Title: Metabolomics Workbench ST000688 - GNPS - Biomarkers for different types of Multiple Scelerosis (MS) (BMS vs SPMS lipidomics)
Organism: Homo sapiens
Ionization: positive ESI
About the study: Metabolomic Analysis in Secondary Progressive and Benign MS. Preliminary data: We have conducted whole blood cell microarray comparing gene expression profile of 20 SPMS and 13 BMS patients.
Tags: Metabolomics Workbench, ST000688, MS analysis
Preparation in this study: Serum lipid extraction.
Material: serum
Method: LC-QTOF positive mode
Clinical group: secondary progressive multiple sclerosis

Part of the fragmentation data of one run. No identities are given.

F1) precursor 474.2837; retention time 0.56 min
<pre>
59.0632   122
88.0764   346
88.1131   781
105.0701   32
119.0845   37
387.1799   93
414.2053   202
415.2124   34
432.2165   37
474.2794   1000
</pre>

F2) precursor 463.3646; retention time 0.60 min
<pre>
88.1130   849
376.2587   149
463.3629   1000
</pre>

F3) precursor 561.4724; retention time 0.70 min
<pre>
104.1080   21
131.0830   15
147.1121   21
175.1161   50
184.0703   73
185.0755   21
186.1488   29
186.2196   55
303.1121   18
376.2542   55
415.2198   16
423.0832   22
501.1370   47
501.1844   18
501.2785   20
501.2934   23
501.3408   23
525.3210   24
526.3420   18
543.3257   294
561.4713   1000
</pre>

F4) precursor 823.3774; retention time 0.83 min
<pre>
409.1734   389
437.1924   1000
823.3767   444
</pre>

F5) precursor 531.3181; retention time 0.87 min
<pre>
59.0616   109
230.2459   5
307.1917   20
331.1324   10
351.1040   6
351.1257   29
369.1376   20
387.1955   20
411.1560   33
429.1620   13
429.1924   8
471.2124   29
475.1511   15
489.1197   46
489.2280   7
503.2130   9
513.2798   11
513.3645   29
531.3171   1000
</pre>

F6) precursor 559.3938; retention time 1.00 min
<pre>
88.1125   13
113.0613   10
179.1040   7
184.0730   10
230.2484   10
331.1320   5
337.2426   12
383.2759   6
499.1845   11
499.2097   9
499.2672   12
499.2803   7
499.3422   9
500.2130   9
503.1480   7
503.1639   9
517.2747   9
523.2604   15
541.3848   23
557.6089   11
559.3948   1000
</pre>

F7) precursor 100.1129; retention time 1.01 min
<pre>
55.0570   1000
58.0716   95
83.0868   639
100.1143   313
</pre>

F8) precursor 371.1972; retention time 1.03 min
<pre>
57.0734   47
59.0625   807
111.0437   41
129.0536   264
147.0630   57
175.0152   337
211.2071   86
231.0756   72
241.1766   61
259.0679   38
259.1871   139
268.2628   785
268.9694   39
311.1938   42
315.1338   778
315.1631   84
336.2570   43
353.2639   59
371.1982   1000
</pre>

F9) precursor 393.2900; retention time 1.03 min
<pre>
292.2008   48
302.1859   40
376.2587   1000
</pre>

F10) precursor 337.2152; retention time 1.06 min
<pre>
57.0713   86
59.0630   1000
156.9811   48
161.0923   145
216.9471   561
234.9642   58
256.9642   61
277.1737   666
277.2131   190
305.2117   266
319.2241   408
319.2647   68
</pre>

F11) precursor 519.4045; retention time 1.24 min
<pre>
104.1076   74
105.1109   40
124.9995   79
184.0722   775
185.0756   114
187.1437   32
258.1144   37
323.2725   103
336.2650   32
389.3398   34
391.3076   57
405.3732   81
449.1597   37
455.3876   37
460.2409   161
465.3724   56
483.3911   133
501.3183   283
501.3960   467
502.3298   45
519.4050   1000
</pre>

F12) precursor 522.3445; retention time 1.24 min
<pre>
104.1071   24
124.9998   15
184.0726   341
185.0756   152
186.0777   104
504.3355   60
522.3459   1000
</pre>

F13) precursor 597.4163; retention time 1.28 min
<pre>
59.0632   10
59.0703   10
104.1068   230
146.9780   22
184.0723   107
185.0766   22
461.2022   11
517.3602   17
522.3447   18
537.2423   36
537.3073   39
542.3083   22
562.4137   30
567.2691   24
597.4208   1000
</pre>

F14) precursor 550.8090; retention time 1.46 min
<pre>
104.1074   327
124.9983   32
184.0711   126
203.0077   107
204.0126   20
240.0988   77
262.0800   58
273.1849   94
301.1404   322
319.1929   191
337.2029   65
410.2706   33
413.3206   138
479.1858   94
484.2522   47
491.1817   47
491.2661   47
491.2844   43
492.2791   312
507.2441   120
508.2498   181
509.3059   48
520.8156   163
521.7848   49
526.3312   65
533.4133   66
542.3293   66
550.8040   1000
</pre>

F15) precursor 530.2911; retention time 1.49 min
<pre>
104.1066   113
146.9802   71
184.0716   40
325.2718   64
389.2675   534
471.2480   1000
483.2478   58
518.3201   131
</pre>

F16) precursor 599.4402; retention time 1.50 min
<pre>
59.0614   7
104.1066   161
184.0725   21
273.1805   22
299.1356   7
518.3213   14
538.1951   34
539.2888   7
542.3234   16
581.3517   27
597.5002   6
597.5361   8
599.4391   1000
</pre>

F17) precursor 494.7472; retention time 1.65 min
<pre>
104.1057   128
184.0725   1000
228.9974   76
374.9461   487
375.1754   522
435.1650   840
435.1929   210
437.2047   105
441.3814   317
458.3683   108
459.3917   432
473.2766   438
476.3796   659
477.3866   880
478.3283   440
</pre>

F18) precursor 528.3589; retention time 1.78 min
<pre>
104.1067   90
161.0176   21
339.2891   42
387.2895   28
425.2626   44
469.2901   422
478.3288   25
498.7827   18
504.3441   26
528.3631   1000
</pre>

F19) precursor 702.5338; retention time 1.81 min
<pre>
133.0851   56
177.1108   34
262.0790   43
503.3067   145
539.2049   135
642.3057   508
643.3087   32
685.5128   28
702.5367   1000
</pre>

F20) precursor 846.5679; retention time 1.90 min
<pre>
463.2203   152
485.2650   142
544.3382   621
566.3193   71
846.5614   1000
</pre>

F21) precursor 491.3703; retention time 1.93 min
<pre>
165.0293   6
183.0402   18
211.1289   107
229.0020   39
239.1597   59
267.0409   10
268.1395   6
271.1455   10
275.1972   18
279.2336   13
303.2305   30
305.2488   6
311.2628   6
323.1021   14
367.3312   8
379.1034   15
379.1664   23
389.3370   9
403.3587   55
413.3421   33
431.3528   108
435.1697   84
435.2285   32
437.3416   15
449.3683   6
473.3612   7
474.3706   8
491.3705   1000
</pre>

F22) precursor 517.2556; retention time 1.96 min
<pre>
104.1066   43
119.0845   498
133.0636   47
161.0178   43
237.1444   76
239.1637   44
259.1688   38
307.1216   36
327.2902   35
328.2929   123
397.1620   47
414.2669   50
457.2000   36
457.2921   162
457.3318   50
458.2930   851
473.2704   51
499.3731   110
499.3993   35
502.3255   103
517.2583   1000
</pre>

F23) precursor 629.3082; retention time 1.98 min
<pre>
59.0614   43
104.1064   57
184.0720   38
295.2274   92
296.2305   48
298.2440   36
301.1477   129
319.2291   133
485.2603   295
509.2918   210
512.2903   32
518.3213   96
527.2982   112
532.3303   65
537.7644   81
544.3118   49
544.3364   672
547.1838   131
569.1590   50
569.3122   67
569.3340   50
571.3580   56
597.4566   34
611.3907   69
612.3578   69
612.4800   69
615.4526   277
629.3146   1000
</pre>

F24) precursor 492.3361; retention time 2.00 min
<pre>
57.0744   40
86.0958   41
88.1137   58
124.9988   89
163.0162   79
166.0623   77
181.0242   48
184.0715   48
211.1316   106
229.0005   53
251.0484   287
251.2010   266
307.1095   512
363.1735   854
397.0779   53
404.3668   124
414.3490   108
419.2289   613
432.3570   266
433.2711   101
436.1718   46
439.3606   268
457.3756   113
475.1928   58
475.2957   1000
475.3776   461
</pre>

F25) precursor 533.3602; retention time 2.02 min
<pre>
104.1073   109
146.9811   62
328.2922   84
473.2624   177
474.2673   1000
</pre>

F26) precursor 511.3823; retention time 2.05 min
<pre>
104.1071   222
105.1102   61
124.9997   61
184.0732   1000
185.0759   299
328.2927   53
493.3481   449
</pre>

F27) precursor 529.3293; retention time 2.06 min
<pre>
86.0974   16
104.1078   112
162.9465   24
180.9552   8
184.0730   14
240.0984   8
260.9205   15
290.9388   11
316.9561   17
327.2951   43
328.2903   8
331.2594   11
433.2022   16
433.2785   13
445.1985   29
463.2115   35
470.2746   71
477.7824   7
485.1884   10
489.2281   29
490.7875   10
492.2800   10
492.3462   100
493.3259   7
493.3411   40
499.7949   38
511.4073   21
529.3293   1000
</pre>

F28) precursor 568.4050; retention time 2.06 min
<pre>
184.0720   142
492.3439   67
510.3540   1000
568.4045   119
</pre>

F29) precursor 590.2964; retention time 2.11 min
<pre>
59.0622   115
104.1063   56
473.2634   515
531.2715   53
532.3359   1000
555.4399   57
573.4494   82
590.2963   805
</pre>

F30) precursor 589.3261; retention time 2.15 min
<pre>
59.0620   116
309.2026   10
311.2538   5
337.2358   8
339.2508   10
426.3262   6
529.3166   10
531.2740   9
531.3595   9
553.4262   9
571.4320   11
572.4344   6
587.4379   10
589.3260   1000
</pre>

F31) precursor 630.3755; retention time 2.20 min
<pre>
100.1119   60
119.0845   50
133.0643   16
184.0697   8
263.1270   40
297.2398   15
307.1230   13
352.2285   21
397.2018   44
411.1800   27
416.2535   10
417.2617   10
467.3697   12
501.2436   8
510.2903   11
517.0115   19
527.2006   16
531.2728   167
548.2915   8
548.3609   16
570.3837   11
571.3066   9
589.3943   19
595.4196   23
612.3960   29
613.3760   10
613.5101   39
630.3769   1000
</pre>

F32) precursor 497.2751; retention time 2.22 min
<pre>
104.1065   65
184.0727   272
185.0742   83
274.1909   61
377.1969   1000
395.2087   241
437.2529   71
441.2151   49
443.3870   53
461.3987   88
479.3308   120
497.2794   896
</pre>

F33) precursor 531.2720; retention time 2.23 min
<pre>
119.0854   547
133.0642   105
235.1470   34
243.0990   24
307.1195   37
397.2005   76
411.1781   56
471.2858   53
472.2885   243
513.4338   26
531.2737   1000
</pre>

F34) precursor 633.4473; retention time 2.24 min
<pre>
573.3470   57
573.4175   1000
591.4269   146
633.4542   698
</pre>

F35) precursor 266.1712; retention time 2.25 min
<pre>
59.0503   12
65.0394   13
121.0283   18
122.0322   36
149.0220   222
150.0261   290
205.0903   23
206.0874   46
266.1726   1000
</pre>

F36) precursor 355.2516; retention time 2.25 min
<pre>
295.1941   1000
313.2046   447
331.2147   76
</pre>

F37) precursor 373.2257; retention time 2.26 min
<pre>
109.1025   60
133.1012   89
246.2287   220
263.2365   140
264.2396   199
269.0010   63
271.9441   158
283.2602   247
284.2656   911
295.1935   1000
306.2522   101
313.2074   299
324.2942   138
332.2734   105
338.2763   212
355.2180   109
355.2939   72
356.1124   109
356.2888   290
373.2303   148
</pre>

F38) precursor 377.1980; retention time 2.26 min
<pre>
256.9624   250
274.9746   162
295.1924   823
313.2052   429
317.1854   58
331.2144   110
377.1963   1000
</pre>

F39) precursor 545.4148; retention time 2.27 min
<pre>
104.1051   5
146.9791   13
184.0707   12
340.2924   25
403.2806   10
413.1707   7
485.2742   45
485.3420   8
486.2667   87
487.2747   19
503.3227   6
509.3996   8
527.4056   19
545.4163   1000
</pre>

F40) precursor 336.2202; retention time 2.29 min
<pre>
151.0967   44
295.1930   1000
313.2036   369
319.2835   64
331.2193   54
</pre>

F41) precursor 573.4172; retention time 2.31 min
<pre>
125.1008   25
261.0454   24
443.3522   47
453.1843   544
455.3591   32
471.1941   252
513.3218   114
514.2928   25
519.4167   51
537.4247   187
555.4426   292
555.4633   35
573.4177   1000
</pre>

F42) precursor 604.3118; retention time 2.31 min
<pre>
146.9804   83
341.3122   35
487.2778   418
546.3530   708
546.3824   40
604.3099   1000
</pre>

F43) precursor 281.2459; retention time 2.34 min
<pre>
69.0728   48
81.0670   61
121.0277   163
122.0307   60
149.0215   778
150.0262   771
151.0272   1000
206.0874   51
207.0898   143
263.2356   107
281.2473   139
</pre>

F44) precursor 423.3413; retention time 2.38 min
<pre>
184.0747   25
222.8728   15
223.1104   15
227.1613   31
240.1015   27
282.1635   134
291.1707   75
321.2179   38
321.2252   31
322.2109   263
323.2215   27
339.2207   43
340.2249   92
341.2527   14
363.1456   19
363.2045   29
363.2416   19
377.3398   24
381.2349   37
382.2349   54
387.3225   20
387.3614   30
405.3055   20
405.3378   15
405.3482   32
405.3727   82
406.3274   81
423.3440   1000
</pre>

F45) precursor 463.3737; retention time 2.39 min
<pre>
403.2123   1000
417.3750   82
421.2241   77
445.3673   112
463.3745   979
</pre>

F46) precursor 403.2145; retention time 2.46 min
<pre>
81.0721   26
109.1020   10
121.0993   11
133.0995   15
139.1138   15
149.0221   8
163.1462   12
221.1529   14
283.2616   16
284.2770   24
321.2091   107
339.2217   68
362.2405   52
385.3099   19
403.2129   1000
</pre>

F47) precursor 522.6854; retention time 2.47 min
<pre>
104.1072   228
136.9269   65
184.0727   1000
321.2073   50
392.3563   55
403.2123   571
421.2236   57
459.2210   60
463.2203   140
477.2359   61
491.7907   165
492.2969   124
500.8106   83
501.3066   104
504.3464   435
504.4208   84
505.4263   228
506.3879   105
507.3650   63
</pre>

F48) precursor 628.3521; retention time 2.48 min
<pre>
104.1068   504
105.1103   100
465.2354   287
487.2789   483
546.3535   1000
568.3342   95
628.3528   747
</pre>

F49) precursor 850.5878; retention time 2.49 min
<pre>
465.2338   138
487.2785   139
546.3516   617
568.3349   82
850.5877   1000
</pre>

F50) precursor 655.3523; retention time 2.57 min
<pre>
525.1819   47
526.1850   121
581.2446   122
582.2473   377
637.3066   45
638.3090   1000
</pre>

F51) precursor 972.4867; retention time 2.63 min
<pre>
581.2419   145
637.3050   1000
638.3090   219
654.3314   311
655.3351   65
972.4820   182
</pre>
